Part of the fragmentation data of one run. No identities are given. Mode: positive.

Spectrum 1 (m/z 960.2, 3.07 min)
209.1:8; 326.2:9; 339.2:51; 340.2:8; 341.2:38; 342.2:6; 343.2:4; 357.2:10; 386.2:5; 644.0:100; 645.0:19

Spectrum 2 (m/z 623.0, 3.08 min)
269.9:4; 289.9:5; 329.9:3; 331.9:8; 352.0:7; 353.9:4; 394.0:19; 414.0:11; 416.0:11; 456.0:15; 458.0:5; 476.0:18; 478.0:31; 540.0:78; 541.0:9; 558.0:23; 623.0:100

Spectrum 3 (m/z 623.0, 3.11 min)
289.9:5; 290.9:3; 329.9:3; 331.9:10; 352.0:7; 394.0:17; 414.0:10; 416.0:13; 456.0:15; 458.0:5; 476.0:17; 478.0:30; 479.0:4; 540.0:78; 541.0:9; 558.0:27; 623.0:100

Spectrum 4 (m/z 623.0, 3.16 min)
289.9:5; 290.9:4; 291.9:4; 331.9:10; 351.9:7; 394.0:18; 414.0:13; 416.0:11; 456.0:16; 458.0:5; 476.0:17; 478.0:31; 540.0:88; 541.0:11; 558.0:26; 623.0:100

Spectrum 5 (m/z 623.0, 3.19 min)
269.9:4; 289.9:6; 311.9:4; 329.9:4; 331.9:10; 352.0:8; 353.9:5; 394.0:18; 414.0:11; 416.0:14; 456.0:17; 458.0:6; 476.0:20; 478.0:31; 479.0:4; 540.0:85; 541.0:10; 558.0:27; 623.0:100

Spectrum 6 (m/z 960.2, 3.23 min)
335.2:4; 339.2:66; 340.2:11; 341.2:25; 342.2:6; 343.2:6; 356.9:4; 386.2:5; 622.0:4; 644.0:100; 645.0:9

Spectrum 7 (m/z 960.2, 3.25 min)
158.9:6; 339.2:48; 340.2:16; 341.2:23; 342.2:5; 357.2:10; 644.0:100; 645.0:22

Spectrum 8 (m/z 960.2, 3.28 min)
158.9:5; 339.2:71; 340.2:15; 341.2:21; 343.2:10; 357.2:10; 622.0:7; 644.0:100; 645.0:25; 845.8:5

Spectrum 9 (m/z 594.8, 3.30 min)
150.1:26; 273.1:4; 286.1:5; 308.1:19; 346.2:5; 346.6:5; 428.2:5; 441.7:4; 448.7:8; 449.2:5; 449.7:5; 456.7:5; 498.2:8; 507.2:100; 507.7:76; 508.2:18; 509.2:6; 514.2:9; 514.7:10; 515.2:42; 515.7:23; 516.2:7; 516.7:6; 517.2:8; 533.2:6; 594.8:48

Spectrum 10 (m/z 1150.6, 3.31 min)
142.1:10; 150.1:9; 197.1:10; 213.1:7; 215.1:6; 231.1:10; 243.1:48; 244.1:8; 295.1:6; 308.2:44; 309.2:12; 311.2:6; 324.1:45; 325.2:8; 326.2:6; 400.2:17; 420.2:100; 421.2:30; 437.2:6; 483.2:21; 533.3:6; 596.3:50; 597.3:11; 715.4:20; 733.4:29; 734.4:8; 957.5:8; 958.5:7; 973.5:10; 974.5:7; 975.5:11; 1104.6:8; 1132.6:37; 1133.6:29; 1134.6:10; 1150.5:16

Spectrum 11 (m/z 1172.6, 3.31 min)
168.1:9; 452.2:5; 593.8:3; 644.0:3; 997.5:8; 998.5:9; 1014.5:4; 1153.6:4; 1154.6:4; 1155.5:3; 1156.6:3; 1170.6:9; 1172.6:100

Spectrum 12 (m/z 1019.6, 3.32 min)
140.1:11; 150.1:20; 168.1:31; 215.1:11; 243.1:33; 244.1:7; 251.1:5; 269.1:5; 295.2:12; 308.1:5; 308.1:7; 311.2:5; 334.2:72; 335.2:17; 352.2:80; 353.2:16; 419.3:7; 420.2:97; 421.2:31; 421.2:4; 422.2:6; 447.3:10; 465.3:100; 466.3:25; 467.3:6; 483.3:6; 533.3:11; 715.4:9; 733.4:16; 734.4:9; 974.5:5; 983.5:10; 984.5:10; 1001.5:42; 1002.5:27; 1003.5:7

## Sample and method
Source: Cyanobacteria
Instrument: maXis
Study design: Cyanobacteria crude extracts and solid-phase extraction (SPE) fractions were analysed by LC-MS/MS for molecular networking. The runs include extracts, fractions, pooled QC and methanol blanks, with no designed comparison between conditions.
Method: C18 reversed phase, ESI, maXis Q-TOF
Project: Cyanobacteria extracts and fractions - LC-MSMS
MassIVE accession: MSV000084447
